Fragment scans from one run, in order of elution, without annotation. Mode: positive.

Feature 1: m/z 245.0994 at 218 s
m/e | intensity
--- | ---
245.100 | 100.00
180.079 | 10.08
226.186 | 10.08
183.175 | 7.28
120.053 | 6.90
162.100 | 5.97
238.926 | 5.78
133.995 | 5.60
123.055 | 4.10

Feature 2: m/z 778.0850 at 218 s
m/e | intensity
--- | ---
693.993 | 100.00
243.944 | 21.88
694.992 | 16.98
561.962 | 13.09
736.029 | 13.09
185.951 | 7.99
737.052 | 6.09
297.938 | 5.99
246.926 | 5.49
429.945 | 5.19
541.981 | 4.90
171.021 | 4.50
175.992 | 4.50
778.096 | 4.39

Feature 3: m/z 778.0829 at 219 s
m/e | intensity
--- | ---
693.992 | 100.00
736.043 | 24.73
243.941 | 14.47
694.982 | 10.15
541.970 | 10.04
449.959 | 9.94
315.945 | 8.53
317.936 | 8.21
469.960 | 7.67
181.968 | 5.72
337.947 | 5.62
274.935 | 5.08
183.955 | 4.97
171.165 | 4.64

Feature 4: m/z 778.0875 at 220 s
m/e | intensity
--- | ---
693.989 | 100.00
736.030 | 48.14
317.934 | 17.61
243.938 | 17.19
694.980 | 16.61
561.961 | 14.92
737.028 | 14.64
244.925 | 13.92
233.985 | 8.67
182.969 | 8.38
337.667 | 7.95
693.851 | 7.67
778.081 | 7.24
567.039 | 6.82

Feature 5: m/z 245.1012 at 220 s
m/e | intensity
--- | ---
245.099 | 100.00
87.081 | 12.32
124.092 | 11.73
95.084 | 10.85
182.946 | 10.85
193.120 | 9.68
143.104 | 8.80
97.065 | 8.21
93.069 | 7.92
163.001 | 4.99

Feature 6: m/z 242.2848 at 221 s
m/e | intensity
--- | ---
242.287 | 100.00
200.848 | 9.03
176.070 | 7.49
217.930 | 7.49
203.880 | 6.17
227.021 | 5.73

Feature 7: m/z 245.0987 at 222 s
m/e | intensity
--- | ---
245.100 | 100.00
226.181 | 14.79
218.150 | 11.26
189.168 | 11.04
221.149 | 9.49
226.235 | 8.17
243.285 | 8.17
166.135 | 7.95
212.142 | 7.73
191.181 | 7.29
207.151 | 6.84
242.230 | 6.40
97.101 | 6.18
233.922 | 5.74

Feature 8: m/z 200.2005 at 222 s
m/e | intensity
--- | ---
200.198 | 100.00
102.091 | 24.12
146.962 | 15.38
95.085 | 14.69
88.074 | 13.64
142.123 | 12.24
115.965 | 11.54
176.972 | 10.49
138.999 | 7.69
165.125 | 7.69
174.182 | 6.29

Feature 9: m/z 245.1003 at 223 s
m/e | intensity
--- | ---
245.099 | 100.00
211.194 | 13.38
165.164 | 11.04
188.925 | 10.70
238.915 | 10.70
222.942 | 8.70
226.222 | 8.70
134.971 | 7.03

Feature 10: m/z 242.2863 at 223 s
m/e | intensity
--- | ---
242.288 | 100.00
163.974 | 7.50
182.048 | 7.07
223.170 | 7.07
114.969 | 6.85
81.071 | 6.43
186.047 | 6.21
97.105 | 5.78
114.090 | 5.35
223.144 | 5.35
85.100 | 5.14
226.884 | 2.78

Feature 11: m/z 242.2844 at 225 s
m/e | intensity
--- | ---
242.282 | 100.00
85.104 | 14.03
113.135 | 11.77
157.061 | 8.60
226.169 | 8.37
139.154 | 7.92
207.146 | 7.69
211.924 | 7.46
219.190 | 7.46
79.057 | 7.01
213.924 | 6.56
154.129 | 5.43
200.200 | 4.30
192.176 | 4.07

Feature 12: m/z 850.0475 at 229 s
m/e | intensity
--- | ---
808.001 | 100.00
809.005 | 17.76
850.048 | 15.34
675.980 | 6.45
245.937 | 6.34
246.920 | 5.15
563.972 | 4.61

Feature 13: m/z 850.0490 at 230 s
m/e | intensity
--- | ---
807.999 | 100.00
850.045 | 18.49
809.005 | 14.40
245.937 | 9.56
675.985 | 6.63
563.966 | 4.65
299.930 | 4.11

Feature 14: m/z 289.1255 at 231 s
m/e | intensity
--- | ---
289.125 | 100.00
83.932 | 17.22
228.203 | 15.97
247.033 | 15.12
226.218 | 14.28
166.929 | 13.44
173.091 | 12.61
227.980 | 12.18
287.132 | 12.18
99.079 | 11.35
232.016 | 10.93
213.948 | 10.50
158.058 | 10.08
229.866 | 9.66

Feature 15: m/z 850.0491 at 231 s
m/e | intensity
--- | ---
808.001 | 100.00
809.000 | 15.58
850.051 | 13.34
675.983 | 9.24
246.922 | 5.00
245.938 | 4.35

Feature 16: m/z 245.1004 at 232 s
m/e | intensity
--- | ---
245.098 | 100.00
151.008 | 8.42
167.917 | 6.85
203.129 | 6.85
226.176 | 6.46
210.917 | 6.26
226.038 | 6.26
227.221 | 6.07
189.111 | 5.68

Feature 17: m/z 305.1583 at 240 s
m/e | intensity
--- | ---
305.158 | 100.00
303.134 | 16.66
240.889 | 12.50
113.057 | 11.90
199.167 | 11.90
187.967 | 10.71
232.049 | 9.82
244.167 | 8.93
202.105 | 8.33
215.076 | 7.14
171.140 | 6.85
194.926 | 6.85
107.961 | 6.25
226.847 | 5.06

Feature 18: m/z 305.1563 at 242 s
m/e | intensity
--- | ---
303.141 | 100.00
305.157 | 92.24
218.950 | 20.69
234.142 | 20.69
83.090 | 19.40
199.167 | 18.97
200.167 | 18.10
265.061 | 16.81
229.012 | 15.94
90.903 | 14.66
107.083 | 14.22
141.107 | 13.79
151.148 | 13.79
82.942 | 12.50

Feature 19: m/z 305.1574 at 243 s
m/e | intensity
--- | ---
305.155 | 100.00
303.146 | 39.50
116.990 | 7.78
249.159 | 7.39
303.103 | 6.62
97.099 | 5.84
263.908 | 5.45
164.937 | 4.86
217.073 | 4.67
280.874 | 3.50

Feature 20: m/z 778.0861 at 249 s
m/e | intensity
--- | ---
693.990 | 100.00
736.036 | 44.14
694.995 | 14.07
243.942 | 11.92
429.956 | 9.23
737.057 | 6.55
248.912 | 6.34
211.139 | 6.12
315.953 | 5.58
579.969 | 5.58
225.943 | 5.37
370.235 | 5.26
233.981 | 4.94
247.934 | 4.73

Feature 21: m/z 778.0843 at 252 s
m/e | intensity
--- | ---
693.994 | 100.00
736.036 | 29.74
561.977 | 13.93
737.041 | 11.71
778.094 | 10.55
694.982 | 7.91
244.926 | 7.59
241.950 | 6.85
662.301 | 6.54
317.938 | 6.33
210.921 | 6.22
246.920 | 6.12
267.014 | 5.70
480.995 | 5.48

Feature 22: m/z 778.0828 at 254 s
m/e | intensity
--- | ---
693.997 | 100.00
736.037 | 33.59
315.941 | 12.93
337.950 | 9.39
335.952 | 8.44
449.956 | 7.35
696.005 | 7.35
579.973 | 7.07
225.932 | 6.53
243.937 | 6.26
562.000 | 6.26
80.949 | 5.99
711.977 | 5.71
440.001 | 5.58

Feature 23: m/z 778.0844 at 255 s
m/e | intensity
--- | ---
693.992 | 100.00
736.042 | 51.51
694.992 | 37.65
317.938 | 16.35
449.955 | 15.10
561.976 | 14.92
735.974 | 10.83
737.042 | 9.23
338.929 | 8.53
778.088 | 8.53
429.954 | 7.81
173.082 | 7.64
231.992 | 7.64
185.951 | 7.46

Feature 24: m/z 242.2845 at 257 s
m/e | intensity
--- | ---
242.286 | 100.00
85.106 | 3.95
99.117 | 3.50
132.960 | 3.50
201.188 | 3.23
200.208 | 3.05
141.126 | 2.69
131.000 | 2.61
97.100 | 2.52
113.060 | 2.52
236.950 | 2.43
210.892 | 1.80

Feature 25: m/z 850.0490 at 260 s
m/e | intensity
--- | ---
808.000 | 100.00
809.003 | 15.93
850.047 | 12.15
675.982 | 7.48
245.939 | 6.30
246.920 | 4.29

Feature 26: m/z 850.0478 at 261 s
m/e | intensity
--- | ---
808.001 | 100.00
850.045 | 15.62
808.999 | 14.76
675.976 | 6.63
245.936 | 5.65

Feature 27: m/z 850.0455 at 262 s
m/e | intensity
--- | ---
807.999 | 100.00
809.003 | 18.46
850.054 | 15.99
675.985 | 5.75
245.936 | 5.02
246.923 | 4.15

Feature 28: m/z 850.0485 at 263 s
m/e | intensity
--- | ---
808.000 | 100.00
809.003 | 18.87
850.051 | 13.32
675.983 | 6.37
245.939 | 4.89

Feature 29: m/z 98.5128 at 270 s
m/e | intensity
--- | ---
96.011 | 100.00
87.005 | 48.36
97.011 | 17.44
86.006 | 8.37
92.947 | 8.37
88.004 | 8.14
90.948 | 7.44

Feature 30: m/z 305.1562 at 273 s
m/e | intensity
--- | ---
305.159 | 100.00
303.143 | 30.32
119.081 | 15.58
236.874 | 10.48
248.175 | 9.06
248.059 | 8.78
184.876 | 7.93
303.264 | 7.93
199.169 | 6.80
183.141 | 6.52
280.992 | 6.52
80.947 | 5.10
199.116 | 4.53

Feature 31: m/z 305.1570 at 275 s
m/e | intensity
--- | ---
305.159 | 100.00
303.143 | 14.92
259.074 | 12.72
199.176 | 9.05
109.100 | 8.31
176.952 | 8.31
226.176 | 8.07
191.152 | 7.82
269.218 | 7.82
229.098 | 6.11
240.834 | 6.11
143.082 | 5.87
86.073 | 5.62
238.006 | 5.38

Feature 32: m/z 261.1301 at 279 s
m/e | intensity
--- | ---
261.131 | 100.00
184.081 | 3.01
124.035 | 2.55
232.907 | 2.49
232.260 | 2.36
259.111 | 2.29
163.097 | 2.23
174.087 | 2.10
129.057 | 1.97
127.114 | 1.64
259.089 | 1.57
185.129 | 1.24
229.938 | 0.79

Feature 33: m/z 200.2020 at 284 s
m/e | intensity
--- | ---
200.203 | 100.00
176.974 | 29.88
88.077 | 17.93
135.119 | 14.75
155.978 | 14.34
81.069 | 13.94
100.075 | 13.94
146.965 | 13.15
98.984 | 10.36
141.131 | 7.97
116.100 | 4.38

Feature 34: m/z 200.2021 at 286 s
m/e | intensity
--- | ---
200.203 | 100.00
176.986 | 20.56
83.082 | 18.18
175.974 | 17.40
100.077 | 15.81
146.964 | 15.81
142.130 | 13.83
155.960 | 10.67
127.058 | 9.88
164.151 | 9.88
114.964 | 9.09
158.963 | 7.51
185.876 | 5.53

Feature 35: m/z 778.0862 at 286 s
m/e | intensity
--- | ---
693.995 | 100.00
736.038 | 25.93
695.005 | 18.54
778.075 | 12.56
243.949 | 12.21
693.906 | 11.98
245.935 | 10.14
449.957 | 9.91
737.043 | 8.76
695.999 | 7.60
182.969 | 7.14
253.990 | 5.99
734.076 | 5.87
622.428 | 5.53

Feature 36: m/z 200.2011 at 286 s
m/e | intensity
--- | ---
200.204 | 100.00
121.103 | 16.85
158.962 | 15.25
185.930 | 13.64
181.124 | 12.83
102.091 | 10.69
153.955 | 10.42
151.976 | 10.16
146.960 | 9.09
165.131 | 8.56
85.064 | 8.29
135.947 | 7.75
128.949 | 7.49
158.002 | 7.22

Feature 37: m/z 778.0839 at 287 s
m/e | intensity
--- | ---
693.989 | 100.00
736.034 | 24.32
245.939 | 15.76
243.942 | 14.67
234.971 | 12.37
694.985 | 10.46
297.940 | 8.70
429.950 | 8.56
561.973 | 8.56
737.043 | 8.15
218.972 | 7.07
235.987 | 6.93
439.992 | 6.52
478.030 | 6.38

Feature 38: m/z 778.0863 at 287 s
m/e | intensity
--- | ---
693.995 | 100.00
736.032 | 38.38
694.996 | 26.59
778.084 | 7.32
541.973 | 7.01
246.934 | 6.69
429.963 | 5.41
317.938 | 4.54

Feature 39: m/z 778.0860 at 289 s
m/e | intensity
--- | ---
693.992 | 100.00
736.041 | 29.08
243.945 | 16.82
695.004 | 12.08
449.959 | 7.71
233.987 | 6.79
162.966 | 6.60
541.959 | 5.95
778.084 | 5.30
297.925 | 5.20
561.984 | 5.20
244.924 | 4.93
227.984 | 4.55
225.927 | 4.37

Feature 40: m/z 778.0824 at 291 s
m/e | intensity
--- | ---
693.992 | 100.00
736.043 | 20.69
694.993 | 16.87
243.940 | 15.78
297.932 | 8.37
696.004 | 8.01
449.955 | 7.54
541.977 | 6.70
737.022 | 6.70
561.989 | 6.34
241.948 | 6.22
409.940 | 6.22
429.950 | 5.86
230.081 | 5.74

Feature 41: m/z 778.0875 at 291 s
m/e | intensity
--- | ---
693.994 | 100.00
736.038 | 50.93
694.994 | 23.03
778.081 | 11.87
243.940 | 11.69
737.044 | 9.66
561.972 | 7.26
153.990 | 6.82
297.933 | 6.02
337.944 | 5.76
120.087 | 5.31
246.923 | 5.14
317.937 | 5.14
101.096 | 4.69

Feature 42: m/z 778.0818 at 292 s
m/e | intensity
--- | ---
693.989 | 100.00
736.039 | 30.59
694.998 | 16.25
449.956 | 12.82
561.969 | 12.05
243.945 | 7.24
246.925 | 5.26
737.049 | 5.19
430.950 | 4.73
429.955 | 4.65
335.945 | 4.35
544.952 | 4.12
693.905 | 4.12

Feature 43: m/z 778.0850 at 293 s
m/e | intensity
--- | ---
693.989 | 100.00
736.042 | 39.16
315.947 | 13.62
694.995 | 12.20
225.934 | 11.21
243.949 | 10.64
449.956 | 10.35
246.915 | 8.65
521.957 | 8.37
467.957 | 7.80
155.987 | 7.09
244.922 | 7.09
288.936 | 6.95
562.000 | 6.38

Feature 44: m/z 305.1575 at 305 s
m/e | intensity
--- | ---
305.156 | 100.00
303.151 | 30.76
85.101 | 13.78
215.104 | 13.46
199.172 | 12.82
131.050 | 10.25
157.121 | 10.25
165.128 | 10.25
303.231 | 9.94
127.092 | 8.97
233.226 | 8.33
285.220 | 8.01
303.306 | 7.69
285.252 | 3.52

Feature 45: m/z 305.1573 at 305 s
m/e | intensity
--- | ---
305.156 | 100.00
303.144 | 30.44
303.231 | 18.23
199.998 | 7.33
181.162 | 7.11
200.019 | 6.67
191.079 | 6.22
179.019 | 6.00
103.042 | 5.55
85.103 | 5.33
80.947 | 5.11
303.099 | 4.89
270.881 | 4.67

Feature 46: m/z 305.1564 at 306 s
m/e | intensity
--- | ---
305.158 | 100.00
303.140 | 20.52
187.033 | 13.35
226.152 | 12.38
263.887 | 11.40
109.098 | 11.08
197.126 | 10.75
89.060 | 8.14

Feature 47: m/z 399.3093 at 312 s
m/e | intensity
--- | ---
399.312 | 100.00
397.334 | 23.27
97.068 | 11.14
149.098 | 11.14
143.003 | 9.90
211.207 | 9.41
247.132 | 8.66
81.072 | 6.93
338.281 | 6.93
199.147 | 6.43
184.132 | 5.94
353.249 | 5.94
368.914 | 5.94
299.158 | 5.69

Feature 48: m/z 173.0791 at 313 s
m/e | intensity
--- | ---
173.077 | 100.00
150.016 | 16.28
155.101 | 15.38
128.142 | 14.48

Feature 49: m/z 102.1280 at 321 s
m/e | intensity
--- | ---
102.129 | 100.00
101.070 | 22.80
101.056 | 10.53
102.061 | 9.77
102.088 | 8.27

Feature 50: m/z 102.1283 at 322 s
m/e | intensity
--- | ---
102.128 | 100.00
88.020 | 12.95

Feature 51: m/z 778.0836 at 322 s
m/e | intensity
--- | ---
693.988 | 100.00
736.035 | 23.73
694.994 | 15.72
243.941 | 11.46
246.921 | 10.24
248.916 | 8.52
449.961 | 7.20
244.925 | 6.90
778.080 | 6.39
236.955 | 5.98
185.949 | 5.58
541.970 | 5.27
581.982 | 5.17
245.937 | 5.07

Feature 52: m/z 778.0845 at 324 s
m/e | intensity
--- | ---
693.990 | 100.00
736.036 | 35.47
694.994 | 18.16
243.939 | 14.39
561.973 | 11.14
117.093 | 6.85
429.949 | 6.77
245.942 | 6.68
246.921 | 6.60
693.919 | 5.57
146.101 | 4.28
218.062 | 4.03
637.367 | 4.03

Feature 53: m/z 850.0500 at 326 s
m/e | intensity
--- | ---
808.001 | 100.00
809.005 | 13.83
850.046 | 12.37
245.938 | 6.51
675.981 | 4.81

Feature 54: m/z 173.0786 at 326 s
m/e | intensity
--- | ---
173.080 | 100.00
128.107 | 10.16
111.080 | 9.52
155.105 | 7.62

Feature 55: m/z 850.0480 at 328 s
m/e | intensity
--- | ---
808.000 | 100.00
809.003 | 15.65
850.047 | 13.38
245.936 | 6.81
675.977 | 4.79

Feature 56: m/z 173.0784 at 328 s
m/e | intensity
--- | ---
173.079 | 100.00
122.022 | 11.27
148.972 | 10.18
150.012 | 4.73

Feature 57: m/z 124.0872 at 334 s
m/e | intensity
--- | ---
124.088 | 100.00
123.092 | 23.23
123.044 | 12.26
123.115 | 10.97

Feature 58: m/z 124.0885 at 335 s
m/e | intensity
--- | ---
124.087 | 100.00
101.949 | 10.81
96.043 | 10.00

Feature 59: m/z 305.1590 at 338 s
m/e | intensity
--- | ---
305.156 | 100.00
303.142 | 31.57
303.307 | 15.67
81.072 | 9.49
130.129 | 8.39
199.172 | 6.18
289.228 | 5.30

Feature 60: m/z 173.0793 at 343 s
m/e | intensity
--- | ---
173.078 | 100.00
97.099 | 13.92
131.927 | 12.82
137.953 | 10.25
137.097 | 8.42
86.096 | 4.03

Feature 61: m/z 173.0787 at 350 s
m/e | intensity
--- | ---
173.078 | 100.00
132.102 | 16.98
111.081 | 9.22
143.974 | 8.86

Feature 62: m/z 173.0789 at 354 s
m/e | intensity
--- | ---
173.080 | 100.00
129.094 | 10.31
126.977 | 10.09
114.092 | 9.19
150.013 | 7.62

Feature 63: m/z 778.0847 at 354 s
m/e | intensity
--- | ---
693.993 | 100.00
117.090 | 24.87
736.046 | 23.51
695.000 | 22.51
243.944 | 17.69
561.974 | 9.86
225.932 | 8.73
579.996 | 8.62
737.042 | 8.62
233.173 | 8.29
469.941 | 7.95
469.968 | 7.73
246.928 | 7.28
81.031 | 7.06

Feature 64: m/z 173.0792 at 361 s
m/e | intensity
--- | ---
173.079 | 100.00
149.002 | 13.21
155.107 | 10.11
113.054 | 9.55
147.046 | 7.59
146.105 | 6.18

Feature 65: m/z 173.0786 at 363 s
m/e | intensity
--- | ---
173.079 | 100.00
150.016 | 13.18
144.978 | 10.89
144.940 | 9.17
109.094 | 6.88

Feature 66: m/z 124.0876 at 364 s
m/e | intensity
--- | ---
124.087 | 100.00
109.055 | 5.18

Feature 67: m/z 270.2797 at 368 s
m/e | intensity
--- | ---
270.281 | 100.00
109.103 | 18.63
102.090 | 17.81
121.097 | 17.81
179.071 | 15.78
83.084 | 13.77
252.274 | 13.77
129.073 | 11.33
233.233 | 11.33
111.078 | 10.93
151.140 | 9.31
159.077 | 8.50

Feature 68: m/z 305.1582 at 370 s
m/e | intensity
--- | ---
305.157 | 100.00
303.144 | 20.89
135.115 | 8.45
259.884 | 5.63

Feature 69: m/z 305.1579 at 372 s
m/e | intensity
--- | ---
305.159 | 100.00
303.139 | 22.00
199.173 | 12.20
123.078 | 9.80
179.070 | 8.60
150.948 | 7.40
221.082 | 6.60
203.106 | 4.80
303.106 | 2.80

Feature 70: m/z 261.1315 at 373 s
m/e | intensity
--- | ---
261.130 | 100.00
198.190 | 3.67
95.048 | 3.56
231.252 | 3.23

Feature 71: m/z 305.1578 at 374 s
m/e | intensity
--- | ---
305.158 | 100.00
303.144 | 28.96
303.207 | 11.08
180.108 | 8.60
302.689 | 6.11
241.180 | 5.65
81.072 | 5.20
303.096 | 2.49

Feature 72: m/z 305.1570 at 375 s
m/e | intensity
--- | ---
305.157 | 100.00
278.015 | 17.09
303.140 | 14.56
200.171 | 13.61
201.143 | 12.02
227.202 | 9.81
281.930 | 9.81
150.951 | 8.86
303.172 | 7.59
303.302 | 6.01

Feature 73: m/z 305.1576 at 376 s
m/e | intensity
--- | ---
305.157 | 100.00
303.140 | 19.80
199.178 | 11.32
185.132 | 11.11
177.114 | 8.08
129.051 | 6.46
111.114 | 5.86
143.088 | 5.66
200.169 | 5.45
244.167 | 5.25

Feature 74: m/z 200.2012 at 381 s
m/e | intensity
--- | ---
200.202 | 100.00
88.076 | 8.25
102.096 | 7.98
103.073 | 7.98
140.080 | 7.98
127.078 | 7.45
130.120 | 6.38
158.962 | 6.12
156.148 | 3.99

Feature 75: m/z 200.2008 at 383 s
m/e | intensity
--- | ---
86.064 | 100.00
118.038 | 76.01
153.982 | 66.01
155.973 | 64.03
163.157 | 64.03
177.961 | 64.03
147.120 | 60.04
184.170 | 54.03
122.879 | 50.00
123.038 | 32.02

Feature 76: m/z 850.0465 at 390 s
m/e | intensity
--- | ---
808.000 | 100.00
809.005 | 23.16
850.045 | 14.15
117.093 | 10.66
245.939 | 9.55
175.133 | 9.31
243.944 | 7.51
675.983 | 6.18

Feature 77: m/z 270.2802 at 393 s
m/e | intensity
--- | ---
270.282 | 100.00
139.104 | 20.65
121.098 | 15.03
174.136 | 12.21
99.084 | 11.27
254.217 | 8.45
83.076 | 5.16

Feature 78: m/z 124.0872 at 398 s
m/e | intensity
--- | ---
124.087 | 100.00
123.111 | 13.89
124.109 | 5.55
124.142 | 4.86

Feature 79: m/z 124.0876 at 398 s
m/e | intensity
--- | ---
124.087 | 100.00
83.063 | 7.92

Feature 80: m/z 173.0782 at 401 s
m/e | intensity
--- | ---
173.079 | 100.00
129.056 | 13.94
156.102 | 12.12
150.030 | 10.30
130.059 | 8.79
109.067 | 8.48
122.017 | 3.33

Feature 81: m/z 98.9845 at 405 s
m/e | intensity
--- | ---
98.984 | 100.00
83.082 | 10.69

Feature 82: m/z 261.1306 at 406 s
m/e | intensity
--- | ---
261.130 | 100.00
259.114 | 6.70
87.045 | 2.97
216.906 | 2.97
217.193 | 2.97
184.974 | 2.04
250.124 | 1.70

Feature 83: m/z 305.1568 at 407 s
m/e | intensity
--- | ---
305.156 | 100.00
220.996 | 14.16
113.061 | 12.98
91.055 | 11.51
303.142 | 8.56
80.949 | 7.67
236.879 | 3.24

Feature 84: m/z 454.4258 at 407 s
m/e | intensity
--- | ---
436.417 | 100.00
184.133 | 60.84
437.418 | 32.18
187.036 | 17.19
270.319 | 16.30
98.984 | 12.71
138.126 | 12.08
454.420 | 8.96
166.121 | 7.45
185.133 | 4.06

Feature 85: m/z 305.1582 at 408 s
m/e | intensity
--- | ---
305.161 | 100.00
303.138 | 61.96
242.990 | 9.45
240.882 | 8.83
243.260 | 7.35
187.152 | 7.14
95.086 | 6.51
244.878 | 5.67
173.097 | 4.83
303.249 | 4.41

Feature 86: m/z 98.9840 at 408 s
m/e | intensity
--- | ---
98.985 | 100.00
83.089 | 15.16

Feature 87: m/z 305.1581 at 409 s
m/e | intensity
--- | ---
305.156 | 100.00
303.143 | 25.27
253.025 | 10.06
289.168 | 9.24
282.835 | 7.80
145.086 | 5.95
287.287 | 5.34
303.098 | 5.13
80.048 | 2.67

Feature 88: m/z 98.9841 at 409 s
m/e | intensity
--- | ---
98.985 | 100.00

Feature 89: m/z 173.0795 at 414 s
m/e | intensity
--- | ---
173.078 | 100.00
156.135 | 10.83
109.101 | 8.61
148.976 | 8.06

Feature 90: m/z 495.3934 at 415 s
m/e | intensity
--- | ---
98.985 | 100.00
116.994 | 13.73
267.174 | 10.56
457.337 | 10.31
458.345 | 4.47
493.327 | 4.39

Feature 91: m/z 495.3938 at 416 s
m/e | intensity
--- | ---
98.984 | 100.00
116.996 | 14.58
457.346 | 11.39
205.051 | 5.02
453.318 | 4.73
123.124 | 4.44
493.232 | 4.34
493.447 | 4.25
80.948 | 4.15

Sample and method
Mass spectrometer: maXis
Method: RP C18 LC-MS/MS positive, maXis qTOF
Run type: blank
Study: AMG 500 antibiotics 09222016
